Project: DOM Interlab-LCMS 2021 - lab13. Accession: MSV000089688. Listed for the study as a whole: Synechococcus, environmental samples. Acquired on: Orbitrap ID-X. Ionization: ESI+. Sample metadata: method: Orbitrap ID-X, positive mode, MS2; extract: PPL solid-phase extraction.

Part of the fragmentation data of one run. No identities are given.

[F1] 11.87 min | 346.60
297.50 <201>
265.44 <174>
252.45 <134>
251.45 <1000>
247.41 <111>
221.41 <100>
219.39 <562>
201.36 <512>
139.21 <110>
135.25 <169>
121.22 <157>
109.21 <194>
95.18 <231>
81.15 <197>

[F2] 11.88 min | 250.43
250.43 <559>
236.40 <170>
209.36 <67>
208.38 <1000>
190.35 <92>
148.26 <40>
134.23 <41>
131.22 <34>
120.20 <32>
109.21 <38>
107.19 <30>
95.18 <50>
93.16 <32>
81.15 <30>

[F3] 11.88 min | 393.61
393.77 <125>
393.65 <426>
393.61 <1000>
361.56 <266>
345.51 <126>
329.50 <121>
301.48 <99>
261.41 <195>
223.35 <96>
195.32 <97>
133.23 <102>
121.22 <103>
107.19 <93>
95.18 <100>

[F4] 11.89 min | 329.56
281.49 <130>
265.44 <169>
251.45 <1000>
219.39 <609>
201.36 <656>
139.21 <130>
137.23 <135>
135.25 <240>
123.24 <142>
121.22 <276>
109.21 <419>
95.18 <482>
81.15 <426>
67.12 <203>

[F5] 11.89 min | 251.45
251.45 <409>
251.41 <282>
219.39 <243>
201.36 <337>
135.25 <283>
121.22 <344>
111.15 <410>
109.21 <600>
99.08 <313>
95.18 <1000>
93.16 <316>
83.13 <207>
81.15 <705>
67.12 <731>

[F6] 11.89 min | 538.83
523.81 <538>
505.78 <608>
492.75 <615>
491.75 <819>
491.71 <870>
459.69 <716>
327.53 <1000>
173.55 <924>
133.23 <637>
121.22 <675>
109.21 <666>
95.18 <543>
89.15 <637>
81.15 <580>

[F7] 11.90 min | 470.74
423.66 <1000>
405.67 <794>
391.60 <997>
373.61 <801>
331.52 <518>
223.35 <543>
173.55 <818>
167.27 <565>
133.23 <559>
121.22 <780>
109.21 <809>
107.19 <580>
95.18 <554>
81.15 <543>

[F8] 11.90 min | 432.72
432.70 <441>
432.67 <434>
415.66 <398>
401.59 <409>
383.62 <848>
383.57 <543>
213.36 <440>
195.33 <407>
163.27 <1000>
135.25 <607>
133.23 <454>
121.22 <464>
109.21 <502>
95.18 <586>

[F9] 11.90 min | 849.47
849.47 <354>
647.99 <155>
647.10 <169>
550.87 <145>
291.51 <234>
233.41 <466>
225.45 <122>
189.13 <134>
175.31 <930>
173.55 <321>
173.54 <304>
158.27 <146>
117.21 <1000>
115.19 <204>

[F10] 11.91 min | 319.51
319.54 <362>
319.51 <520>
319.37 <875>
288.48 <117>
287.45 <1000>
279.37 <524>
259.43 <347>
241.40 <157>
227.37 <121>
185.32 <143>
175.25 <179>
157.26 <138>
109.21 <136>
107.19 <125>

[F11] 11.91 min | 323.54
323.54 <147>
291.48 <522>
273.46 <160>
161.26 <58>
131.22 <59>
119.20 <58>
113.17 <1000>
109.17 <60>
107.19 <58>
95.18 <78>
95.14 <159>
85.15 <164>
81.15 <100>
67.12 <94>

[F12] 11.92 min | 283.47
283.47 <155>
269.44 <567>
251.41 <1000>
223.39 <313>
195.37 <654>
195.30 <392>
121.22 <199>
111.15 <577>
107.19 <154>
95.18 <272>
93.16 <136>
83.13 <171>
81.15 <192>
57.13 <135>

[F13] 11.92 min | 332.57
302.51 <63>
284.48 <301>
271.45 <64>
270.45 <1000>
269.44 <197>
252.42 <683>
251.41 <142>
224.39 <171>
196.37 <329>
195.37 <109>
178.34 <62>
112.16 <74>
111.15 <149>
95.18 <83>

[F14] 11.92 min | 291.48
291.52 <473>
291.48 <1000>
273.46 <354>
259.43 <857>
231.40 <297>
173.54 <540>
147.23 <335>
133.23 <292>
121.22 <312>
119.20 <320>
107.19 <313>
95.18 <293>
93.16 <377>
81.15 <394>

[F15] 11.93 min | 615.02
615.02 <259>
614.91 <102>
597.89 <44>
415.67 <85>
203.33 <42>
173.55 <85>
173.54 <96>
146.23 <64>
145.23 <1000>
133.23 <55>
133.22 <96>
95.18 <51>
89.15 <121>
87.13 <54>

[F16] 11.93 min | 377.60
377.65 <1000>
377.60 <312>
299.55 <346>
263.50 <588>
245.47 <397>
133.23 <258>
109.21 <431>
97.20 <393>
95.18 <447>
83.17 <457>
81.15 <414>
71.16 <252>
69.14 <432>
67.12 <250>

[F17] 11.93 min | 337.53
337.57 <97>
337.53 <1000>
305.51 <73>
305.48 <146>
287.45 <77>
273.46 <83>
273.42 <72>
173.54 <43>
163.24 <46>
133.23 <49>
109.21 <60>
95.18 <66>
95.14 <45>
81.15 <49>

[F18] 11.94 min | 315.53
281.49 <128>
269.44 <1000>
267.46 <203>
251.41 <733>
249.43 <271>
223.39 <238>
221.41 <289>
195.37 <476>
121.22 <139>
111.15 <323>
109.21 <117>
107.19 <126>
95.18 <241>
81.15 <152>

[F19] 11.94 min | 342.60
342.71 <809>
311.47 <553>
307.53 <428>
293.50 <608>
275.47 <1000>
269.42 <353>
125.22 <331>
111.23 <343>
97.20 <548>
95.18 <331>
83.17 <656>
81.15 <332>
71.16 <427>
69.14 <532>

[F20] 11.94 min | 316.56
316.61 <1000>
285.49 <36>
281.49 <91>
270.45 <45>
267.46 <139>
249.43 <222>
221.41 <205>
203.38 <57>
173.54 <33>
169.29 <47>
133.23 <36>
113.21 <82>
93.16 <40>
85.19 <59>

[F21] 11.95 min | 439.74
439.70 <208>
423.66 <187>
391.60 <228>
363.58 <652>
193.35 <193>
169.25 <494>
159.27 <179>
141.23 <210>
137.20 <252>
109.21 <1000>
109.17 <182>
107.19 <187>
95.18 <180>
95.14 <303>

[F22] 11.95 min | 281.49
281.49 <604>
249.43 <1000>
221.41 <280>
203.38 <178>
165.29 <433>
137.23 <259>
133.23 <181>
119.20 <162>
113.21 <181>
109.21 <191>
95.18 <287>
85.19 <206>
81.15 <205>
67.12 <174>

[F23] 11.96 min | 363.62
304.60 <101>
300.56 <179>
259.41 <92>
236.44 <134>
230.37 <105>
229.37 <1000>
218.41 <143>
133.23 <96>
125.22 <109>
109.21 <99>
97.20 <168>
95.18 <149>
81.15 <105>
69.14 <114>

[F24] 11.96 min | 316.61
316.61 <1000>
285.49 <38>
281.49 <60>
267.46 <100>
257.41 <38>
249.43 <200>
221.41 <140>
203.38 <51>
169.29 <60>
169.27 <58>
141.23 <41>
113.21 <41>
95.18 <39>
93.16 <38>

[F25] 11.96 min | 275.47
275.55 <497>
275.47 <1000>
275.44 <155>
257.44 <252>
215.36 <218>
201.33 <157>
175.29 <112>
161.26 <112>
159.27 <200>
145.24 <113>
133.23 <183>
119.20 <148>
105.17 <154>
95.18 <156>

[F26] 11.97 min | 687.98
687.99 <1000>
656.93 <97>
655.93 <172>
629.92 <72>
628.91 <181>
614.88 <296>
613.87 <664>
570.84 <65>
569.84 <208>
538.79 <76>
537.78 <119>
499.73 <76>
173.54 <215>
89.15 <72>

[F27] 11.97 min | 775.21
775.29 <774>
775.22 <554>
627.70 <402>
597.27 <424>
359.79 <364>
275.47 <356>
266.79 <374>
254.33 <354>
203.31 <452>
173.54 <420>
173.27 <365>
146.84 <395>
145.23 <632>
131.20 <1000>

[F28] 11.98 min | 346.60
297.50 <347>
283.47 <217>
265.44 <256>
251.45 <1000>
247.41 <161>
221.41 <168>
219.39 <474>
201.36 <449>
135.25 <248>
121.22 <204>
109.21 <191>
95.18 <289>
81.15 <220>
67.12 <138>

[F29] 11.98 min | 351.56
351.66 <218>
351.60 <91>
351.56 <1000>
320.46 <89>
319.54 <92>
319.51 <199>
301.51 <85>
291.58 <79>
287.45 <81>
221.34 <181>
109.21 <105>
95.18 <111>
93.16 <86>
81.15 <83>

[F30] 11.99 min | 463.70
463.79 <68>
463.76 <105>
463.73 <341>
463.69 <187>
447.68 <51>
415.62 <90>
319.45 <98>
175.19 <60>
173.54 <71>
145.27 <670>
130.21 <55>
109.21 <55>
89.15 <1000>
73.14 <59>

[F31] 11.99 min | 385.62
385.75 <143>
385.62 <1000>
385.58 <185>
337.57 <137>
337.53 <132>
324.65 <129>
322.56 <101>
321.56 <566>
319.54 <230>
303.50 <220>
291.52 <291>
173.54 <92>
95.18 <110>
81.15 <90>

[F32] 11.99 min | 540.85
540.80 <959>
505.78 <461>
499.73 <485>
491.75 <508>
327.53 <1000>
209.27 <592>
179.28 <424>
133.23 <473>
133.22 <854>
121.22 <445>
109.21 <677>
107.19 <534>
95.18 <422>
89.15 <548>

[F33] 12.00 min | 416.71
416.80 <495>
385.58 <120>
367.61 <439>
349.58 <228>
336.56 <197>
335.55 <1000>
335.52 <118>
317.53 <291>
289.50 <491>
193.31 <119>
135.25 <150>
121.22 <123>
109.21 <131>
95.18 <136>

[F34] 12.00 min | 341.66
301.48 <282>
275.47 <293>
112.23 <290>
111.23 <606>
98.20 <268>
97.20 <741>
95.18 <184>
85.19 <344>
84.17 <281>
83.17 <922>
81.15 <217>
71.16 <666>
70.14 <246>
69.14 <1000>

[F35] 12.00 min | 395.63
395.63 <1000>
395.61 <223>
363.58 <282>
347.53 <169>
331.52 <110>
287.45 <129>
265.41 <144>
179.28 <184>
133.23 <103>
121.22 <112>
109.21 <211>
95.18 <125>
89.15 <125>
81.15 <116>

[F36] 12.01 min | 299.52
285.49 <85>
267.46 <248>
250.44 <59>
249.43 <1000>
231.40 <113>
221.41 <180>
213.37 <65>
203.38 <141>
165.29 <56>
151.26 <60>
147.26 <75>
133.23 <60>
109.21 <65>
95.18 <76>

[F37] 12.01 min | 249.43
249.43 <1000>
231.40 <250>
221.41 <302>
203.38 <310>
165.29 <181>
151.26 <192>
147.26 <196>
133.23 <187>
121.22 <173>
109.21 <196>
107.19 <217>
95.18 <262>
93.16 <192>
81.15 <259>

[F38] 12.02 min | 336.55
336.55 <1000>
305.51 <108>
305.50 <130>
304.49 <873>
301.51 <114>
287.49 <248>
286.46 <310>
276.47 <195>
260.46 <126>
258.44 <145>
227.40 <110>
139.15 <106>
113.21 <267>
95.18 <248>

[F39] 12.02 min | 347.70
347.56 <344>
315.51 <131>
252.45 <68>
125.26 <257>
111.23 <736>
109.21 <76>
97.20 <809>
95.18 <72>
85.19 <389>
83.17 <928>
81.15 <97>
71.16 <559>
69.14 <1000>
69.13 <125>

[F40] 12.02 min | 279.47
279.47 <71>
279.37 <256>
247.41 <1000>
219.39 <87>
219.27 <105>
205.33 <61>
201.36 <207>
191.30 <140>
163.27 <42>
159.27 <199>
145.25 <220>
131.22 <50>
69.14 <44>
57.13 <39>

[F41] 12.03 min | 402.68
371.61 <82>
353.58 <232>
335.55 <386>
322.53 <191>
321.52 <1000>
307.53 <95>
303.50 <505>
294.51 <89>
293.50 <443>
275.47 <221>
265.48 <78>
193.31 <94>
147.26 <83>
109.21 <78>

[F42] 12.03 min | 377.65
377.65 <1000>
377.60 <294>
299.55 <381>
263.50 <820>
245.47 <657>
133.23 <290>
123.24 <292>
109.21 <386>
97.20 <485>
95.18 <516>
83.17 <487>
81.15 <674>
71.16 <342>
69.14 <505>

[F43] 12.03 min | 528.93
528.94 <243>
528.82 <179>
512.90 <254>
511.89 <554>
479.74 <109>
371.60 <190>
229.44 <150>
177.29 <243>
173.55 <184>
133.22 <575>
89.15 <1000>
85.19 <166>
73.14 <105>
71.16 <156>

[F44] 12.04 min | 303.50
303.50 <715>
271.44 <920>
253.41 <524>
243.42 <249>
225.39 <213>
187.30 <192>
175.29 <316>
173.27 <700>
161.26 <1000>
159.24 <255>
135.21 <224>
119.20 <173>
95.18 <181>
81.15 <173>

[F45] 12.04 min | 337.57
319.54 <259>
305.51 <307>
301.51 <301>
287.49 <689>
245.43 <221>
241.43 <252>
227.40 <300>
197.25 <247>
195.33 <237>
139.15 <536>
121.22 <238>
119.20 <220>
113.21 <1000>
95.18 <974>

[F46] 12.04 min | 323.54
323.54 <396>
292.49 <126>
291.48 <1000>
273.46 <239>
263.46 <302>
245.43 <114>
181.30 <117>
173.54 <124>
121.22 <126>
109.21 <148>
107.19 <139>
95.18 <189>
93.16 <140>
81.15 <194>

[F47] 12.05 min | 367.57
367.61 <192>
367.57 <1000>
248.45 <181>
235.44 <175>
217.41 <239>
147.26 <126>
135.25 <125>
133.23 <158>
121.22 <154>
109.21 <157>
107.19 <130>
95.18 <267>
81.15 <217>
69.14 <191>

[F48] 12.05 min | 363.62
363.62 <673>
299.55 <796>
267.50 <394>
235.44 <1000>
217.41 <957>
137.23 <233>
133.23 <256>
109.21 <338>
97.20 <565>
95.18 <519>
83.17 <329>
81.15 <467>
69.14 <536>
67.12 <235>

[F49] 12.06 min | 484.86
484.90 <204>
484.86 <134>
484.72 <110>
468.83 <207>
467.82 <704>
435.67 <132>
403.61 <114>
327.53 <236>
229.44 <135>
177.29 <190>
133.22 <681>
89.15 <1000>
85.19 <232>
71.16 <221>

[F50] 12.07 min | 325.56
307.53 <457>
293.50 <806>
289.50 <344>
275.47 <1000>
151.26 <321>
123.20 <378>
121.22 <345>
119.20 <419>
109.21 <454>
107.19 <362>
105.17 <362>
95.18 <652>
81.15 <741>
69.14 <333>

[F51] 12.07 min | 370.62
370.60 <339>
321.52 <573>
303.50 <753>
289.47 <379>
275.47 <1000>
271.44 <452>
243.42 <417>
225.39 <275>
149.24 <275>
121.22 <252>
107.19 <242>
95.18 <665>
93.16 <236>
81.15 <264>

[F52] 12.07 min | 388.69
339.55 <610>
321.52 <565>
289.47 <557>
275.47 <1000>
261.44 <573>
173.29 <500>
135.25 <519>
133.23 <630>
121.22 <679>
119.20 <527>
109.21 <670>
107.19 <649>
95.18 <825>
81.15 <715>

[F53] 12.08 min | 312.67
312.67 <1000>
295.52 <65>
281.49 <116>
263.46 <321>
253.47 <39>
245.43 <68>
235.44 <51>
217.41 <53>
133.23 <37>
107.19 <38>
95.18 <52>
81.15 <46>
69.14 <39>
60.14 <45>

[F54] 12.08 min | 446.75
446.76 <1000>
446.70 <725>
415.62 <438>
397.59 <515>
379.66 <395>
277.49 <539>
247.38 <458>
145.24 <382>
133.23 <519>
121.22 <503>
109.21 <502>
107.19 <444>
95.18 <449>
81.15 <585>

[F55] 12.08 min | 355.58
355.58 <203>
299.46 <153>
260.43 <147>
255.39 <314>
199.27 <1000>
173.54 <102>
143.15 <107>
123.24 <113>
109.21 <223>
101.20 <125>
99.08 <177>
95.18 <168>
83.17 <240>
69.14 <102>

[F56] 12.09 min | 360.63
343.59 <188>
311.53 <589>
293.50 <180>
265.48 <464>
251.45 <192>
187.32 <557>
173.29 <254>
169.29 <237>
133.23 <207>
123.24 <441>
109.21 <1000>
95.18 <264>
83.17 <193>
81.15 <271>

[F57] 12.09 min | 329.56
284.48 <102>
283.47 <1000>
281.49 <184>
265.44 <776>
247.41 <146>
237.42 <207>
195.37 <488>
177.34 <119>
125.18 <101>
121.22 <104>
97.16 <106>
95.18 <148>
93.16 <99>
81.15 <122>

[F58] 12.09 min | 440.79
440.79 <93>
424.76 <208>
423.75 <946>
391.60 <68>
283.46 <266>
229.44 <116>
177.29 <231>
174.25 <161>
133.23 <72>
133.22 <569>
130.22 <89>
89.15 <1000>
85.19 <269>
71.16 <215>

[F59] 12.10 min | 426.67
426.65 <101>
385.62 <164>
377.61 <111>
363.58 <152>
293.50 <263>
243.40 <149>
229.37 <783>
189.30 <114>
163.24 <1000>
149.21 <156>
139.21 <140>
121.15 <109>
105.14 <290>
95.18 <110>

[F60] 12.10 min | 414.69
365.59 <649>
365.56 <1000>
347.60 <549>
347.57 <586>
333.54 <706>
333.50 <914>
138.23 <559>
133.23 <586>
121.22 <591>
119.20 <542>
109.21 <624>
107.19 <614>
95.18 <929>
81.15 <618>

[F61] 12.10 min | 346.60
297.50 <239>
284.48 <130>
283.47 <1000>
269.48 <46>
266.45 <49>
265.44 <298>
247.41 <75>
237.42 <119>
219.39 <39>
201.36 <40>
195.37 <234>
135.25 <38>
113.17 <44>
95.18 <45>

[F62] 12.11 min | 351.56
351.60 <293>
351.56 <1000>
335.61 <567>
319.51 <222>
287.45 <152>
259.43 <165>
235.37 <257>
195.32 <316>
163.24 <191>
133.22 <226>
95.18 <151>
89.15 <571>
71.16 <158>
69.14 <145>

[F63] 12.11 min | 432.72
414.71 <225>
392.61 <255>
383.62 <676>
351.56 <1000>
241.38 <416>
227.35 <668>
209.32 <365>
191.30 <444>
181.30 <374>
167.27 <326>
163.27 <297>
111.15 <227>
109.21 <249>
95.18 <236>

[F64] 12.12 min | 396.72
396.62 <44>
380.69 <167>
379.68 <828>
239.39 <342>
229.44 <85>
177.29 <127>
151.25 <54>
133.22 <588>
130.22 <82>
89.15 <1000>
85.19 <244>
83.17 <53>
73.14 <49>
71.16 <250>

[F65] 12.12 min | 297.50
283.47 <591>
279.51 <282>
265.44 <1000>
247.41 <349>
237.44 <316>
237.42 <569>
195.37 <576>
121.22 <357>
109.21 <348>
107.19 <295>
97.16 <278>
95.18 <487>
81.15 <451>
69.14 <276>

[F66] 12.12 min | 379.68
379.62 <1000>
379.59 <203>
361.59 <124>
347.57 <130>
213.40 <145>
195.32 <149>
133.22 <246>
121.22 <131>
109.21 <134>
107.19 <169>
95.18 <143>
89.15 <477>
85.19 <150>
71.16 <140>

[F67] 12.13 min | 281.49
281.49 <642>
263.46 <296>
249.43 <1000>
221.41 <285>
203.38 <230>
151.26 <163>
147.26 <166>
137.23 <218>
135.25 <158>
133.23 <165>
109.21 <158>
95.18 <233>
81.15 <227>
57.13 <157>

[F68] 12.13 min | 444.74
444.68 <959>
427.73 <705>
395.63 <254>
363.58 <287>
315.49 <1000>
277.49 <203>
223.35 <879>
165.25 <334>
133.22 <326>
121.22 <200>
121.18 <416>
109.21 <323>
95.18 <205>
89.15 <416>

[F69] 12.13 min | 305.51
305.51 <110>
274.46 <76>
273.46 <1000>
255.43 <54>
245.43 <182>
175.29 <36>
161.26 <199>
145.24 <32>
143.23 <54>
133.23 <135>
131.22 <40>
119.20 <370>
105.17 <77>

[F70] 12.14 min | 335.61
335.61 <129>
335.55 <273>
317.53 <78>
303.50 <110>
259.43 <56>
195.32 <304>
177.29 <86>
151.25 <66>
133.22 <338>
130.22 <87>
107.18 <52>
89.15 <1000>
85.19 <279>
71.16 <251>

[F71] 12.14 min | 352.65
336.62 <147>
335.61 <742>
321.52 <70>
303.50 <51>
229.44 <55>
195.32 <458>
177.29 <107>
151.25 <57>
133.22 <396>
107.18 <57>
89.15 <1000>
85.19 <266>
83.17 <67>
71.16 <245>

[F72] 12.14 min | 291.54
291.52 <43>
151.25 <376>
133.22 <213>
130.22 <39>
107.18 <44>
89.15 <1000>
85.19 <297>
71.16 <346>
57.13 <427>

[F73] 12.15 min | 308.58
291.54 <488>
277.49 <82>
277.45 <67>
173.54 <55>
151.25 <929>
133.22 <304>
130.22 <94>
107.19 <52>
107.18 <57>
95.18 <50>
89.15 <1000>
85.19 <305>
81.15 <51>
71.16 <320>

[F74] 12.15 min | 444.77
444.77 <115>
444.68 <295>
428.73 <137>
427.73 <600>
317.52 <128>
316.50 <143>
315.49 <1000>
277.49 <140>
233.42 <131>
209.32 <129>
165.25 <320>
133.22 <293>
121.18 <367>
89.15 <366>

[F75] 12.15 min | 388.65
357.58 <288>
339.55 <529>
321.56 <480>
321.52 <1000>
307.50 <379>
289.47 <708>
261.44 <289>
209.32 <324>
203.33 <586>
125.22 <470>
107.19 <296>
95.18 <338>
81.15 <272>
71.16 <297>

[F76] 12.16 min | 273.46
273.46 <1000>
255.43 <111>
245.43 <260>
213.34 <98>
173.54 <168>
161.26 <319>
157.26 <63>
145.25 <83>
143.23 <96>
133.23 <234>
131.22 <91>
119.20 <716>
105.17 <165>
91.14 <62>

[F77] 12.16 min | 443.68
443.72 <61>
443.68 <1000>
443.65 <63>
427.73 <280>
399.65 <123>
315.49 <374>
299.46 <100>
277.49 <57>
199.27 <90>
165.25 <119>
133.22 <111>
121.18 <111>
95.18 <59>
89.15 <199>

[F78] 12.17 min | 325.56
307.53 <122>
294.51 <103>
293.50 <1000>
275.47 <326>
191.33 <92>
141.23 <271>
137.23 <538>
133.23 <91>
123.20 <117>
109.21 <145>
107.19 <107>
95.18 <262>
81.15 <194>
67.12 <103>

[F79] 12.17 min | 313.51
313.55 <58>
281.49 <204>
281.45 <453>
263.46 <192>
250.40 <79>
249.40 <1000>
245.43 <39>
225.34 <36>
207.34 <307>
165.29 <40>
165.25 <82>
135.25 <42>
109.21 <40>
95.18 <44>

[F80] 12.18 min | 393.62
393.65 <1000>
393.61 <576>
361.56 <138>
319.51 <215>
315.51 <84>
301.48 <185>
195.32 <119>
133.23 <99>
121.22 <84>
109.21 <96>
107.19 <93>
95.18 <118>
93.16 <101>
81.15 <87>

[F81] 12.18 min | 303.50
303.50 <266>
271.44 <1000>
253.41 <379>
243.42 <328>
225.39 <138>
175.25 <415>
173.27 <394>
161.26 <424>
159.24 <137>
157.26 <248>
147.23 <149>
145.25 <114>
95.18 <132>
81.15 <113>

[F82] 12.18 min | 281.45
281.49 <248>
281.45 <214>
263.46 <134>
249.43 <324>
249.40 <1000>
207.34 <513>
203.38 <109>
165.29 <135>
165.25 <154>
147.26 <116>
133.23 <118>
95.18 <121>
81.15 <121>
57.13 <254>

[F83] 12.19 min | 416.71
399.65 <205>
367.61 <263>
349.58 <556>
336.56 <188>
335.55 <1000>
331.55 <152>
321.56 <182>
318.53 <141>
317.53 <796>
307.53 <256>
299.46 <201>
289.50 <360>
207.34 <130>
199.27 <166>

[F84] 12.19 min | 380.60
331.50 <485>
317.47 <788>
299.44 <446>
295.48 <757>
277.45 <573>
263.43 <752>
249.43 <664>
245.40 <1000>
235.40 <764>
217.37 <671>
199.35 <461>
195.32 <484>
121.22 <421>
95.18 <510>

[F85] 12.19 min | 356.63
228.36 <114>
227.35 <1000>
225.37 <54>
193.31 <60>
165.25 <338>
139.21 <56>
133.22 <121>
121.18 <442>
109.21 <78>
107.19 <52>
95.18 <63>
93.16 <85>
89.15 <172>
81.15 <89>

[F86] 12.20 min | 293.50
293.50 <1000>
275.47 <349>
261.44 <331>
219.35 <383>
155.26 <230>
151.26 <449>
137.23 <564>
119.20 <219>
109.21 <318>
95.18 <551>
95.14 <276>
93.16 <269>
81.15 <374>
67.12 <297>

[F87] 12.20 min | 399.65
399.65 <238>
300.46 <71>
299.46 <701>
243.34 <38>
200.27 <65>
199.27 <1000>
173.54 <42>
143.15 <131>
142.26 <39>
125.12 <49>
101.20 <142>
99.08 <129>
83.17 <195>

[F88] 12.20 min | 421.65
421.72 <12>
421.65 <1000>
389.62 <10>
322.47 <39>
321.46 <312>
221.27 <100>
203.25 <43>
173.54 <13>
147.13 <232>
141.23 <13>
95.18 <11>

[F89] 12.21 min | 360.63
311.53 <448>
279.47 <525>
266.48 <166>
265.48 <1000>
261.44 <305>
233.42 <552>
215.39 <487>
153.24 <157>
135.25 <190>
123.24 <167>
121.22 <158>
109.21 <271>
95.18 <290>
81.15 <303>

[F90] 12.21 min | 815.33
784.11 <37>
590.07 <394>
456.58 <32>
400.65 <435>
399.65 <1000>
351.60 <41>
313.59 <41>
300.46 <90>
299.46 <537>
200.27 <35>
199.27 <590>
173.54 <155>
101.20 <36>

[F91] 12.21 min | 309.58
277.49 <403>
273.53 <383>
250.46 <796>
161.29 <331>
123.24 <467>
121.22 <357>
111.23 <417>
109.21 <671>
97.20 <661>
95.18 <700>
83.17 <814>
81.15 <702>
71.16 <447>
69.14 <1000>
